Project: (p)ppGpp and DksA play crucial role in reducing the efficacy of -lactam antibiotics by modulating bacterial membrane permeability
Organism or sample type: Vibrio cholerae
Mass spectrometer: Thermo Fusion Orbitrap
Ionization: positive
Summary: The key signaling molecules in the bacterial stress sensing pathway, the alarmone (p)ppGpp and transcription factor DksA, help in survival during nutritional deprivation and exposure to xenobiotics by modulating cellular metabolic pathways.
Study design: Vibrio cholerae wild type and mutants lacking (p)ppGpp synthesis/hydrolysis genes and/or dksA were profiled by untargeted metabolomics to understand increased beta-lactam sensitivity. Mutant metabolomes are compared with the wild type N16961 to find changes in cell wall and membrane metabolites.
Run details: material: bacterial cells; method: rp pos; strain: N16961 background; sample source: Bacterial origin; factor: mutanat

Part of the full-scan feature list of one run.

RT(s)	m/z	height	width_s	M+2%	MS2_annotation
594	378.2401	7.4e4	41	-
594	385.7245	6.4e4	44	-
596	739.5076	2.9e5	34	-
596	203.1431	2.3e5	9	-	C14H19O+
596	79.0214	1.3e5	185	-
596	225.1250	7.5e4	9	-
598	215.1407	8.1e4	12	-
598	251.1643	7.6e4	7	-
598	291.1945	4.9e4	14	-
598	325.2715	4.5e4	9	-
600	299.1617	8.4e4	5	-
602	235.1693	3.6e5	7	-	C15H23O2+
602	277.1799	2.1e5	9	-	C17H25O3+
602	354.3367	1.5e5	9	-	C22H44NO2+
602	326.3783	1.2e5	7	-
602	633.4548	1.2e5	9	-
602	628.4995	1.0e5	9	-
602	369.7497	8.0e4	39	-
602	672.5257	7.4e4	11	-
602	677.4811	7.2e4	9	-
603	330.3368	5.2e7	5	2
603	374.3631	5.0e6	5	-
603	738.5043	6.7e5	37	-	C39H74NO8P [M+Na]+
603	457.3500	3.3e5	9	-
603	413.3238	3.1e5	7	-
603	352.3187	2.9e5	5	-
603	501.3762	2.6e5	9	-
603	193.1587	2.3e5	12	-	C13H21O+
603	540.4471	2.3e5	7	-
603	377.7384	2.0e5	37	-
603	584.4734	1.9e5	7	-
603	496.4208	1.9e5	9	-
603	545.4024	1.8e5	9	-
603	589.4286	1.7e5	7	-
603	369.2976	1.5e5	9	-
603	452.3947	1.5e5	9	-
603	391.3419	1.3e5	7	-
603	479.3943	1.0e5	9	-
603	523.4206	1.0e5	7	-
603	435.3682	9.9e4	9	-
603	408.3684	9.5e4	7	-
603	567.4466	6.6e4	11	-
603	215.1254	5.7e4	232	-
603	347.3156	5.2e4	9	-
603	364.3422	5.1e4	7	-
605	716.5228	7.5e6	41	7	PE 34:2, C39H74NO8P [M+H]+
605	719.5423	2.4e5	51	6
605	249.1850	7.1e4	9	-
605	342.3729	5.8e4	5	-
605	346.3471	5.4e4	11	-
605	219.1743	4.8e4	9	-
607	286.3105	2.6e6	5	-
607	328.3213	1.4e5	5	-	C20H42NO2+
607	300.3261	1.2e5	7	-
607	337.2350	9.8e4	7	-
607	284.3312	9.7e4	9	-
607	269.2113	5.7e4	9	-
607	332.2794	4.6e4	11	-
607	288.2534	4.5e4	11	-
609	298.2742	7.1e5	5	-	C18H36NO2+
609	550.4466	5.2e5	5	-	C33H60NO5+
609	200.2009	3.3e5	9	-
609	270.3156	6.1e4	7	-
609	596.5977	5.7e4	53	-
610	356.3525	6.7e6	7	3
610	400.3786	4.5e5	7	-	C24H50NO3+
610	304.2999	3.9e5	11	-	C21H38N+
610	242.2842	1.6e5	5	-	C16H36N+
610	468.2722	5.3e4	7	-
610	340.3575	5.1e4	16	-
612	298.3105	2.9e5	11	-	C19H40NO+
612	267.1720	1.8e5	7	-	C12H28O4P+
612	388.3421	1.1e5	7	-
612	289.1539	1.0e5	7	-
614	344.3160	2.1e6	7	-
614	301.1411	1.7e6	7	-
614	279.1592	1.3e6	7	-
614	312.3261	3.5e5	7	-	C20H42NO+
614	149.0233	1.9e5	7	-
614	360.3624	1.8e5	5	-	C25H46N [M]+
614	205.0859	1.4e5	9	-	C12H13O3+
614	255.1566	8.0e4	245	-	C12H24NaO4+
616	534.4518	1.7e5	5	-
616	74.0966	1.1e5	208	-
616	311.1264	8.7e4	7	-
617	371.3269	8.0e5	5	-	Myristamidopropyl betaine, C21H43N2O3 [M]+
617	718.5364	4.4e5	53	-	PE 34:1, C39H76NO8P [M+H]+
617	271.2268	7.1e4	9	-
617	293.2086	6.7e4	9	-
617	577.5203	6.2e4	57	-
617	552.5072	5.5e4	44	-
617	521.4565	4.9e4	64	-
617	285.2425	4.6e4	9	-
621	270.2792	1.6e5	7	-
621	321.1496	1.1e5	11	-
621	271.1693	1.0e5	5	-	C18H23O2+
621	343.1315	9.4e4	9	-
621	255.2319	4.3e4	44	-
623	358.3681	1.8e7	5	3	C22H48NO2+
623	402.3943	2.0e6	5	-
623	426.2615	1.4e5	7	-
623	678.5069	4.5e4	48	-
625	722.5047	2.3e5	57	-
625	576.5068	1.4e5	48	-
625	748.5209	9.0e4	44	-
625	696.4890	5.2e4	44	-
626	472.3633	2.5e5	5	-	C26H50NO6+
626	428.4099	5.1e4	7	-
626	530.3880	5.0e4	7	-
628	314.3418	5.1e5	7	-
628	744.4867	3.0e5	60	-
628	586.5406	1.4e5	39	9	DG 32:0, C35H68O5 [M+NH4]+
628	315.1567	1.4e5	7	-
628	293.1748	1.1e5	7	-
628	770.5026	1.0e5	41	-
628	312.3261	5.3e4	9	-
628	427.3783	4.4e4	16	-
630	549.4879	1.2e6	53	6	C35H65O4+
630	721.5012	5.3e5	57	-	C38H73O10P [M+H]+
630	205.1587	3.0e5	7	-	C14H21O+
630	747.5170	2.1e5	46	-	C40H76O10P+
630	270.3155	1.8e5	5	-
630	426.2615	1.5e5	7	-
630	298.3468	1.3e5	9	-
630	695.4857	1.3e5	44	-
630	551.5036	1.3e5	44	-
630	680.4863	1.2e5	16	10
630	313.2738	7.2e4	59	-
630	123.0805	6.2e4	5	-
630	713.5157	4.4e4	41	-
632	452.2773	8.7e5	16	3	LPE 16:1, C21H42NO7P [M+H]+
632	523.4721	4.0e5	51	8	C33H64O5 [M+H-H2O]+
632	575.5034	3.2e5	46	-
632	474.2592	5.6e4	7	-
632	723.5068	4.9e4	48	-
632	311.2583	4.9e4	23	-
632	281.2475	4.6e4	9	-
633	384.3473	2.2e6	11	3	C23H46NO3+
633	372.3474	1.5e6	5	-
633	338.3418	7.5e5	11	3
633	406.3293	7.2e5	11	3	C23H45NNaO3+
633	416.3735	9.7e4	7	-
633	466.5347	9.4e4	23	-
633	545.4161	7.4e4	11	-
633	321.2399	6.0e4	9	-
633	789.6689	5.1e4	7	-
633	457.4364	4.4e4	11	-
637	743.4832	6.9e5	60	-	C38H73O10P [M+Na]+
637	738.5277	4.4e5	43	9	PG 32:1, C38H73O10P [M+NH4]+
637	712.4888	3.5e5	32	6
637	309.2037	2.8e5	7	-
637	769.4990	2.4e5	46	-	C40H75O10P [M+Na]+
637	591.4960	2.2e5	39	8
637	717.4680	2.1e5	44	-
637	764.5435	1.6e5	41	-	PG 34:2, C40H75O10P [M+NH4]+
637	662.4755	8.9e4	39	-
637	287.2217	6.1e4	9	-
637	304.2483	5.7e4	7	-
637	589.4804	4.4e4	21	-
639	335.1652	1.8e5	11	-
639	357.1471	1.2e5	11	-
639	712.5122	1.2e5	41	-
639	663.4541	7.6e4	32	-
641	284.2948	3.0e5	7	-
641	293.2087	1.0e5	7	-
641	259.2057	1.0e5	5	-
641	356.7420	5.8e4	30	-
642	690.5070	8.1e6	28	9
642	364.7307	1.1e5	36	-
642	272.2585	1.1e5	7	-
644	228.2323	1.1e5	7	-
646	364.2613	2.2e5	5	-
646	438.5035	6.6e4	14	-
646	676.4922	5.1e4	20	-
648	399.3583	7.6e5	7	-
648	299.2582	8.7e4	11	-	C18H35O3+
648	321.2400	6.3e4	11	-
649	456.4413	8.6e5	7	3	C28H58NO3+
649	283.2632	6.2e4	11	-
649	485.2899	5.1e4	5	-
651	363.7228	9.5e4	20	-
651	355.7340	4.4e4	18	-
653	688.4915	7.7e6	18	-
653	710.4729	2.4e5	18	-
653	558.4369	1.0e5	7	-
653	507.3293	7.4e4	9	-
653	463.3029	6.5e4	9	-
653	678.4799	6.0e4	9	-
653	502.3739	5.5e4	9	-
653	419.2768	4.8e4	7	-
653	328.2846	4.6e4	9	-
653	458.3474	4.2e4	9	-
655	590.4262	8.0e4	9	-	C31H60NO9+
655	634.4529	7.5e4	9	-
655	595.3822	6.7e4	9	-
655	639.4083	6.6e4	9	-
655	546.4002	6.6e4	9	-
655	551.3556	6.4e4	9	-
655	683.4332	4.7e4	9	-
657	664.4916	1.8e7	21	9	PE 30:0, C35H70NO8P [M+H]+
657	686.4731	5.1e5	23	-	C35H70NO8P [M+Na]+
658	683.4648	6.2e4	16	-
660	351.7228	2.2e5	23	-
660	349.1808	9.9e4	14	-
660	428.3371	8.4e4	7	-
660	359.7471	6.5e4	25	-
660	310.3105	5.3e4	7	-
662	256.2635	3.7e5	7	-	C16H34NO+
662	496.3397	1.3e5	7	-	LPC 16:0, C24H50NO7P [M+H]+
662	336.3262	5.9e4	7	-
662	583.4417	5.3e4	14	-
664	454.2929	2.9e6	7	-	LPE 16:0, C21H44NO7P [M+H]+
664	692.5227	6.9e5	18	10	PE 32:0, C37H74NO8P [M+H]+
664	702.5072	6.2e4	20	-
667	338.3418	7.8e6	9	3	C22H44NO+
667	360.3237	6.9e5	9	3
667	730.5378	3.2e5	23	25	PE 35:2, C40H76NO8P [M+H]+
667	675.6759	2.8e5	7	-	C44H87N2O2+
667	416.3557	1.5e5	9	-
669	284.2948	7.8e5	18	2	C18H38NO+
669	385.2925	3.8e5	5	-
669	341.2662	2.1e5	7	-
669	561.3972	2.0e5	9	5
669	600.4682	1.9e5	9	-
669	363.3105	1.8e5	5	-
669	380.3371	1.6e5	5	-
669	605.4234	1.6e5	9	7
669	644.4944	1.2e5	7	-
669	319.2844	1.1e5	7	-
669	649.4498	1.0e5	7	-
669	336.3109	9.0e4	9	-
669	539.4154	8.8e4	9	-
669	693.4762	6.3e4	7	-
671	484.4725	1.2e6	11	6	C30H62NO3+
671	429.3187	4.0e5	7	-
671	473.3449	3.2e5	7	3
671	512.4157	2.6e5	7	6	C26H58NO8+
671	468.3895	2.5e5	7	-
671	556.4418	2.3e5	9	5
671	517.3711	2.3e5	7	-
671	424.3633	2.2e5	7	-
671	407.3369	1.2e5	7	-
671	451.3630	1.2e5	7	-
671	495.3892	9.6e4	7	-
673	716.5224	1.8e6	20	8	PE 34:2, C39H74NO8P [M+H]+
673	480.3086	1.6e6	7	-	LPE 18:1, C23H46NO7P [M+H]+
673	344.3160	3.1e5	5	-
673	537.3948	2.7e5	20	5
673	547.4721	2.1e5	23	-	C35H63O4+
673	741.4676	1.0e5	21	-
673	719.4858	8.7e4	23	-
673	736.5118	7.2e4	21	93
674	494.5659	3.1e5	21	6
674	532.4395	3.0e5	21	4
674	515.4129	2.2e5	25	6
674	704.5233	6.1e4	20	-
676	636.4600	5.7e5	12	8	PE 28:0, C33H66NO8P [M+H]+
680	443.3344	2.3e5	11	-
680	487.3605	2.3e5	11	4
680	482.4052	2.2e5	11	-	C25H56NO7+
680	526.4314	2.2e5	11	-	C27H60NO8+
680	570.4577	2.0e5	11	6	C29H64NO9+
680	531.3868	1.8e5	11	6
680	575.4130	1.6e5	11	-
680	438.3790	1.4e5	11	-
680	614.4841	1.4e5	11	5
680	619.4391	1.1e5	11	-
680	465.3787	1.0e5	11	-
680	399.3082	9.5e4	11	-
680	509.4049	9.0e4	11	-
680	658.5106	8.6e4	11	-
680	421.3525	8.2e4	11	-
680	553.4310	6.5e4	11	-
680	663.4659	6.5e4	11	-
680	394.3528	6.0e4	11	-
680	482.9538	6.0e4	53	-
680	377.3262	5.8e4	11	-
680	597.4576	5.1e4	11	-
680	702.5348	4.5e4	11	-
681	300.2898	1.5e5	7	-	Palmitoylethanolamide, C18H37NO2 [M+H]+
683	427.3895	2.7e5	7	-
683	356.3524	1.4e5	9	-
685	256.2635	2.6e5	7	-	Palmitamide, C16H33NO [M+H]+
687	625.5519	4.6e4	16	-
689	690.5073	2.6e7	25	10
690	713.4922	3.0e5	32	-
690	356.7419	1.9e5	30	-
690	372.7168	7.3e4	28	-
690	701.4921	6.8e4	23	-
692	259.2057	7.6e4	14	-
694	709.4802	2.8e5	21	-
696	712.4887	7.3e5	32	-	C37H72NO8P [M+Na]+
696	522.5973	4.7e4	20	-
697	364.7307	7.1e5	34	-
697	491.8429	1.1e5	7	-
697	339.1844	9.8e4	9	-
699	101.0962	1.5e5	85	-
699	87.0806	1.1e5	107	-	C5H11O+
699	166.9849	4.3e4	239	-
701	353.2663	3.3e5	7	-
701	282.2792	1.3e5	7	-
701	331.2844	8.2e4	7	-
701	348.3110	5.6e4	7	-
701	415.2368	5.1e4	7	-
703	391.2844	5.7e5	11	3
703	413.2663	3.4e5	11	-
703	722.4877	1.4e5	20	-
703	634.4439	6.2e4	12	-
705	738.5276	2.1e5	21	9	PG 32:1, C38H73O10P [M+NH4]+
705	575.5033	2.0e5	25	7
705	764.5437	7.8e4	20	-
705	556.5300	6.3e4	16	-
706	716.5227	6.2e6	21	10	PE 34:2, C39H74NO8P [M+H]+
706	496.4208	6.9e4	11	-
706	737.9850	6.2e4	14	-
706	586.5408	5.3e4	21	-
706	584.4734	4.7e4	11	-
706	270.2791	4.7e4	14	-
706	545.4024	4.6e4	11	-
708	512.5039	2.1e6	14	6	C32H66NO3+
708	738.5043	4.0e5	20	9	C39H74NO8P [M+Na]+
708	743.4833	3.6e5	25	11	C38H73O10P [M+Na]+
708	721.5012	3.2e5	27	9	C38H73O10P [M+H]+
708	735.4956	1.2e5	14	-
708	769.4990	1.1e5	25	10	C40H75O10P [M+Na]+
708	369.7496	1.0e5	21	-
708	457.3499	8.6e4	11	-
708	501.3761	6.6e4	11	-
708	540.4470	6.2e4	9	-
708	591.4962	5.7e4	23	-
708	719.5422	5.2e4	39	-
708	551.5037	4.8e4	21	-
708	413.3237	4.7e4	11	-
708	452.3945	4.7e4	11	-
710	377.7385	7.1e5	18	-
710	759.4476	1.4e5	20	9
710	747.5170	1.2e5	25	-	C40H76O10P+
712	785.4634	4.4e4	21	-
717	120.9809	4.3e4	46	-
719	116.9861	1.0e6	48	-
721	134.9966	4.3e5	48	-
721	133.0347	2.1e5	83	14
721	102.9704	1.1e5	46	-
721	101.0085	5.0e4	68	32
722	149.0122	4.4e5	44	-
722	84.9599	3.8e5	52	-
722	301.1686	1.1e5	43	-
722	162.9914	7.9e4	34	-
722	101.0033	7.4e4	50	22
722	140.9525	6.5e4	34	-
724	297.2400	3.9e5	76	-
724	136.0734	6.3e4	73	-
726	283.2244	2.1e5	78	-	C15H32NaO3+
728	309.2037	8.3e4	87	-
738	127.0346	7.4e4	37	-
740	155.0295	6.3e4	39	-
756	153.0339	6.0e4	62	-
756	181.0288	4.5e4	59	-
